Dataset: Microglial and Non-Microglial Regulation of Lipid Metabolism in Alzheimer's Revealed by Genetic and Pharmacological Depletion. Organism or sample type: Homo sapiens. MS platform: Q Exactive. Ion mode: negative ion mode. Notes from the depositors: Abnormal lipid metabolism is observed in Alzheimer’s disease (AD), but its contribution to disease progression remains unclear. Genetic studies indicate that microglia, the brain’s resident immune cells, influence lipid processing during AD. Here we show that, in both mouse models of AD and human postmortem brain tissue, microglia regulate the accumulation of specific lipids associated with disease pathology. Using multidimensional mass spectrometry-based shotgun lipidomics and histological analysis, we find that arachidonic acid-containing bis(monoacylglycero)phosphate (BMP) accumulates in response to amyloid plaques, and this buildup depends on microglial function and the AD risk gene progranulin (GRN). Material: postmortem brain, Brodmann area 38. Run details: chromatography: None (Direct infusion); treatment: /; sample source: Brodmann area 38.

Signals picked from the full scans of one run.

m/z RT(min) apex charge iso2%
754.492 3.71 6.9e4 - -
775.525 3.72 1.0e5 - -
839.589 3.72 5.1e4 - -
582.278 3.72 8.4e4 - -
980.559 3.72 8.1e4 - -
872.833 3.72 7.9e4 - -
741.935 3.72 7.6e4 - -
736.387 3.72 7.5e4 - -
914.631 3.72 7.3e4 - -
960.926 3.72 7.0e4 - -
846.783 3.72 6.8e4 - -
715.468 3.73 1.2e5 - -
786.558 3.73 1.1e5 1 -
629.367 3.73 1.1e5 - -
908.632 3.73 1.1e5 - -
764.003 3.73 1.0e5 - -
631.467 3.73 9.6e4 - -
842.497 3.73 8.0e4 - -
744.511 3.73 7.4e4 - -
868.597 3.73 6.5e4 - -
772.479 3.73 6.3e4 - -
975.775 3.73 6.1e4 - -
619.378 3.74 1.1e5 - -
596.351 3.74 9.7e4 - -
843.530 3.74 9.5e4 - -
593.565 3.74 9.1e4 - -
730.479 3.74 9.1e4 - -
684.581 3.74 8.8e4 - -
630.371 3.74 8.8e4 - -
660.948 3.74 8.7e4 - -
856.562 3.74 8.3e4 - -
781.512 3.74 8.2e4 - -
651.401 3.74 7.8e4 - -
626.522 3.74 7.3e4 - -
885.496 3.75 1.3e5 - -
611.498 3.75 9.5e4 - -
646.608 3.75 9.4e4 - -
591.946 3.75 9.0e4 - -
823.560 3.75 8.7e4 - -
658.376 3.75 8.5e4 - -
785.546 3.75 8.3e4 - -
783.494 3.75 8.0e4 - -
634.943 3.75 7.3e4 - -
991.911 3.75 6.1e4 - -
804.547 3.76 9.5e4 - -
709.456 3.76 9.2e4 2 -
701.989 3.76 7.2e4 - -
712.434 3.76 5.9e4 - -
759.472 3.77 1.1e5 - -
566.518 3.77 8.1e4 - -
773.487 3.78 9.7e4 2 -
841.926 3.78 8.0e4 - -
876.423 3.78 6.0e4 - -
658.943 3.79 1.3e5 - -
793.430 3.79 8.8e4 - -
836.936 3.79 6.8e4 - -
721.457 3.79 6.6e4 - -
593.445 3.79 7.5e4 - -
802.509 3.80 7.8e4 - -
676.439 3.80 6.4e4 - -
980.559 3.80 5.5e4 - -
796.570 3.81 1.2e5 - -
811.562 3.81 8.6e4 - -
770.946 3.81 6.1e4 - -
826.552 3.82 1.1e5 - -
697.456 3.82 8.9e4 - -
991.910 3.82 8.6e4 - -
851.554 3.82 8.4e4 - -
709.456 3.82 8.1e4 - -
584.946 3.82 8.1e4 - -
908.529 3.84 7.5e4 - -
736.434 3.84 7.5e4 - -
780.579 3.84 7.1e4 - -
827.513 3.86 6.5e4 - -
578.341 3.86 4.0e4 - -
776.430 3.87 5.9e4 - -
651.401 3.88 6.5e4 - -
941.915 3.88 6.4e4 - -
753.010 3.89 8.0e4 - -
596.386 3.89 7.8e4 - -
566.537 3.89 5.6e4 - -
631.467 3.90 7.4e4 - -
741.935 3.90 6.9e4 - -
558.950 3.91 1.2e5 - -
709.456 3.91 1.2e5 - -
838.585 3.91 1.0e5 - -
746.463 3.91 8.4e4 - -
868.943 3.91 8.0e4 - -
617.941 3.91 7.3e4 - -
591.852 3.91 7.0e4 - -
682.440 3.91 5.9e4 - -
684.581 3.91 5.6e4 - -
791.932 3.92 8.2e4 - -
758.928 3.92 7.7e4 - -
552.268 3.92 7.2e4 - -
776.516 3.92 5.1e4 - -
886.499 3.94 6.3e4 - -
776.502 3.95 9.4e4 - -
772.542 3.95 8.0e4 - -
773.487 3.95 6.9e4 - -
593.565 3.95 6.3e4 - -
844.536 3.95 6.3e4 - -
715.502 3.95 5.8e4 - -
678.467 3.95 5.7e4 - -
575.951 3.96 8.2e4 - -
665.469 3.96 6.0e4 - -
752.553 3.97 1.3e5 - -
